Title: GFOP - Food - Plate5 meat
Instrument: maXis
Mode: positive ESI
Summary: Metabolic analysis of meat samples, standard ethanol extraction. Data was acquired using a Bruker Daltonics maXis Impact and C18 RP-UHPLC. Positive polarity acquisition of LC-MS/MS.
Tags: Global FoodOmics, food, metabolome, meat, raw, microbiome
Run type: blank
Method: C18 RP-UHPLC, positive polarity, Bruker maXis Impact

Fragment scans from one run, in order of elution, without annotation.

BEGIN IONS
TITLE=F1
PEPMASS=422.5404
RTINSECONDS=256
131.0002 100
149.0125 99
150.0119 26
167.0210 40
393.9695 24
END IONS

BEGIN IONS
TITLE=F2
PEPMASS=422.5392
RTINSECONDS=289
131.0022 100
134.9986 18
149.0135 60
167.0232 25
END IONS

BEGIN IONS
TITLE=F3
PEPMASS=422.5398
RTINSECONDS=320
131.0022 100
149.0136 68
167.0194 22
393.9747 32
END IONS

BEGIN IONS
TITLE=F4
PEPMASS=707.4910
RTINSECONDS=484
622.0348 2
707.4916 100
END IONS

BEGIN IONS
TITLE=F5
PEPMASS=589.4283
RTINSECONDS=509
587.5493 4
589.4296 100
END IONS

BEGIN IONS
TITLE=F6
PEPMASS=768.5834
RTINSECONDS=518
146.9813 4
184.0734 100
709.5151 12
710.5217 5
768.5863 12
END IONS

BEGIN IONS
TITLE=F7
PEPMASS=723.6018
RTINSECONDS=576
184.0738 20
720.5854 2
723.6026 100
END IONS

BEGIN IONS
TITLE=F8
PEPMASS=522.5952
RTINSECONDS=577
184.0739 6
522.5970 100
END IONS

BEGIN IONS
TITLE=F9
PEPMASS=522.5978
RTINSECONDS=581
184.0710 9
270.3103 4
520.5840 4
522.5988 100
END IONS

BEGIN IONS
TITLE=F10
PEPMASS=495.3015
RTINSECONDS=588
494.5643 14
495.2350 6
495.3001 100
495.5712 10
END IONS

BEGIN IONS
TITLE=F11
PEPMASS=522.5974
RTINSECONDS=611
184.0734 12
270.3152 4
522.5963 100
END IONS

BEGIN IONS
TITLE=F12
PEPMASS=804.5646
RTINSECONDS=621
86.0963 6
146.9804 9
184.0737 100
185.0757 5
203.0574 5
447.2898 7
505.3349 10
506.3495 4
563.3731 6
605.5499 15
624.5591 4
627.5307 4
679.4535 6
751.5263 6
802.6342 4
END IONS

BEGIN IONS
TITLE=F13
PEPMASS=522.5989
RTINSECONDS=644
154.0801 3
184.0739 8
185.0449 3
190.9010 11
522.5978 100
END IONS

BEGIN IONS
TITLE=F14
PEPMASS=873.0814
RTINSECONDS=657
190.9025 5
200.1230 3
208.9081 2
475.2795 3
533.3322 3
591.3755 5
649.4058 4
707.4519 4
766.5060 2
824.5547 2
869.7130 4
870.0884 3
870.5994 3
870.7258 2
873.0785 100
END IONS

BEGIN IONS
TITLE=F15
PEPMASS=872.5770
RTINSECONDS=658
87.0431 4
190.9010 6
305.9787 2
417.2414 5
475.2904 3
533.3426 4
591.3687 3
649.4085 3
707.4666 3
765.4991 4
823.5339 3
850.0786 3
869.7087 3
870.0965 3
870.7189 2
872.5769 100
END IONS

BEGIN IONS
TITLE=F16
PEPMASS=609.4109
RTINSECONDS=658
203.0547 8
447.2958 6
607.4272 7
609.4131 100
END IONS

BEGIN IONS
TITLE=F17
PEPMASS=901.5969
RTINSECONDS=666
87.0447 4
175.1338 3
190.9040 5
200.1227 3
203.1296 2
229.1415 3
417.2515 4
475.2878 6
591.3563 2
591.3862 3
592.3854 2
649.4126 5
650.4029 3
707.4457 3
708.4706 2
765.5004 3
899.1217 7
899.6118 3
901.5985 100
END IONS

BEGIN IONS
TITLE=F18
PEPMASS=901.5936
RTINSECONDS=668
99.0792 5
190.9055 3
337.1028 4
417.2340 3
533.3280 5
591.3807 2
649.4106 3
650.4204 3
707.4645 2
708.4478 4
731.6060 3
732.6133 2
765.4954 3
899.1191 3
899.6234 3
901.5986 100
END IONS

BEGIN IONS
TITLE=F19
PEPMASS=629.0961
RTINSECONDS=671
190.9066 7
284.8151 4
342.2131 3
438.2843 3
505.3383 3
525.3515 3
563.3758 4
629.0950 100
END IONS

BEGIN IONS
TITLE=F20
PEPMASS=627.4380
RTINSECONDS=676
117.0918 33
190.8983 16
505.3335 19
560.0210 19
613.0817 17
621.4145 17
624.0368 100
625.0326 22
END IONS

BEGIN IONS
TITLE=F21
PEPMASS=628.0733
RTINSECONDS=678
447.2984 8
475.2910 10
628.0767 100
END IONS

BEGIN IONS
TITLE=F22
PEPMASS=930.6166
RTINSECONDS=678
99.0830 5
157.1224 3
200.1207 3
258.1677 2
261.1654 2
264.1846 2
417.2496 2
475.2847 3
533.3334 2
591.3761 3
649.4123 6
707.4514 4
708.4648 2
765.4937 4
928.1394 3
928.6498 3
930.6160 100
END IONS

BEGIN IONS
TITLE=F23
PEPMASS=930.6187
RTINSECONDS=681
99.0804 7
157.1244 6
200.1221 6
476.2883 4
533.3263 4
591.3810 5
649.4141 5
707.4426 5
765.4911 4
928.6367 4
930.6205 100
END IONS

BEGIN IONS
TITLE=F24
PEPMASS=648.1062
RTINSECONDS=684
337.1023 12
380.2421 6
648.1070 100
END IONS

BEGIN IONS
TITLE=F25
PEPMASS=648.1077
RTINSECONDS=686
337.1036 9
338.1089 3
389.2528 3
438.2864 3
447.2901 5
621.4225 3
632.0784 4
648.1038 100
END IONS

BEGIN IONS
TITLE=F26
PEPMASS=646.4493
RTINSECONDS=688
135.0032 65
337.1049 100
371.2342 87
409.7643 75
438.2931 75
505.3438 74
621.4228 66
632.4140 71
643.6013 98
END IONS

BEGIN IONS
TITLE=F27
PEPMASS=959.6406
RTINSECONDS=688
99.0819 5
157.1229 5
184.0798 4
417.2400 4
447.3049 4
475.2938 5
533.3297 4
649.4134 4
707.4503 4
823.5417 5
881.5874 4
957.1459 4
959.6393 100
END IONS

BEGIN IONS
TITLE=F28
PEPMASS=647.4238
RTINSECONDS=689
337.1033 10
380.2500 4
394.2433 6
409.2765 5
417.2504 8
447.2909 8
496.8291 5
505.3260 5
554.3746 6
563.3802 7
621.4155 7
632.0811 6
632.4338 8
632.7659 7
647.4236 100
END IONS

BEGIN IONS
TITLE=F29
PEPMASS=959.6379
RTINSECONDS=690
99.0811 3
157.1227 3
175.1346 3
184.0756 4
475.2877 3
533.3313 4
591.3703 4
649.4112 5
765.4938 3
823.5438 4
882.5799 3
957.1840 4
957.6620 3
959.6362 100
END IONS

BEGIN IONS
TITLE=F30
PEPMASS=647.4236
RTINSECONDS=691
337.1070 10
423.2657 8
438.2926 10
505.3281 6
621.4279 7
632.0817 7
647.4232 100
END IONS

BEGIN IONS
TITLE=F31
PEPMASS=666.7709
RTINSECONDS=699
117.0925 5
423.2568 5
533.3286 5
651.4304 4
663.4624 5
666.7731 100
END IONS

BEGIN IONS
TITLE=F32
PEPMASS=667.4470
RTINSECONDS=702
87.0448 3
176.0689 2
389.2474 3
409.2650 3
417.2557 4
447.2907 3
452.2861 4
475.2882 3
496.3227 3
563.3751 4
567.3653 3
621.4193 3
650.4214 2
651.7722 5
667.4444 100
END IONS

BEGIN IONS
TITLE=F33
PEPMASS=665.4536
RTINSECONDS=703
132.9867 65
135.0035 97
157.1241 60
255.1589 54
380.7482 84
417.2533 45
438.2954 51
452.2807 75
467.3092 52
475.2959 47
510.8273 60
563.3590 45
597.3986 65
621.4076 70
649.4122 44
651.4319 77
651.7679 100
652.1012 55
663.4948 47
END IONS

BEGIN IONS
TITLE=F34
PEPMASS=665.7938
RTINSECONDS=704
158.9632 60
351.2265 45
423.2574 67
438.2878 65
447.2930 57
467.3131 65
475.2864 78
481.3038 46
481.8136 48
563.3829 43
621.4082 51
649.4144 61
651.4379 100
651.7689 75
652.1059 54
652.4453 55
663.4721 66
END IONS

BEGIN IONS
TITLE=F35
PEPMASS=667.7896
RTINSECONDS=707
135.0004 4
389.2494 4
409.2625 5
438.2914 3
467.3112 5
510.3332 3
621.4245 3
651.4315 4
667.7885 100
END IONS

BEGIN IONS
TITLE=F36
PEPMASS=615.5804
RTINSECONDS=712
132.9883 2
135.0024 3
175.0332 2
615.5801 100
END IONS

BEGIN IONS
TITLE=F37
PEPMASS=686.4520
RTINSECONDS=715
87.0452 2
135.0015 4
365.2300 3
417.2480 6
423.7657 3
452.2936 3
452.7864 4
475.2821 3
481.3053 6
510.3359 3
533.3260 4
568.8640 2
591.3615 2
649.4109 4
670.7802 7
671.1176 8
671.4482 4
684.4447 2
686.4515 100
END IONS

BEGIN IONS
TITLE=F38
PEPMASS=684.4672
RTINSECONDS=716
394.2483 36
394.7477 34
417.2464 100
423.2571 36
452.2881 39
475.2923 58
481.3121 33
510.3210 38
533.3336 76
591.3829 48
670.7855 75
671.1205 51
671.4446 86
672.1271 31
END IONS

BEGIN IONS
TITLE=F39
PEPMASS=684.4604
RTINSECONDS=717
132.9875 55
135.0040 38
394.2455 39
417.2460 35
475.2995 31
481.3156 38
534.3231 29
559.5164 32
670.7781 53
671.1179 100
671.4645 36
END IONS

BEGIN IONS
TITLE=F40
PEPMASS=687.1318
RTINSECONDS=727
135.0039 5
505.3191 6
685.4354 21
687.1350 100
END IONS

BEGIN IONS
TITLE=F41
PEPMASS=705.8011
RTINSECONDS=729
417.2549 3
475.2894 3
481.3058 4
481.8075 4
533.3184 4
649.4046 3
690.1181 7
690.4763 5
690.7985 7
705.8007 100
END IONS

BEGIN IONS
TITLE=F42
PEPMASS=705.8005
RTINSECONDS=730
135.0032 4
365.2218 3
417.2594 5
423.2642 4
475.2814 5
481.3120 4
533.3303 4
539.3525 4
568.3677 3
591.3786 3
690.1306 8
690.4629 7
705.7990 100
END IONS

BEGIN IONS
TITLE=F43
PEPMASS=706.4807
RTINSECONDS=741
135.0058 6
380.2459 7
448.2951 6
706.4807 100
END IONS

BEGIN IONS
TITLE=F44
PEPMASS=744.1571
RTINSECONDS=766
184.0746 17
423.2690 11
510.3331 6
744.1589 100
END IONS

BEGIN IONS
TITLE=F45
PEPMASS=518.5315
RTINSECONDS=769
135.0030 8
490.5281 4
518.5267 100
END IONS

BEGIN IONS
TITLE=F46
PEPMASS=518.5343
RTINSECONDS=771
110.0627 4
135.0071 4
518.5292 100
END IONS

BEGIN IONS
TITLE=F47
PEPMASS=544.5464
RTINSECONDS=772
135.0037 13
542.5341 5
544.5469 100
END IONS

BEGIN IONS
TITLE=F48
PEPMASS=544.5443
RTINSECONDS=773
135.0021 16
336.9879 4
544.5487 100
END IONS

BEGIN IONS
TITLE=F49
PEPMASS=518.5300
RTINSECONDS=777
135.0018 4
240.2674 1
490.5371 3
518.5306 100
END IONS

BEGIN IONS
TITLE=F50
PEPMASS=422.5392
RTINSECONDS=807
131.0018 100
149.0106 31
167.0227 16
297.4886 18
317.4950 18
376.5204 17
END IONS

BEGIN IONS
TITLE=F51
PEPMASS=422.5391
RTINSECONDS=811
131.0018 63
149.0099 100
167.0235 61
312.9262 26
END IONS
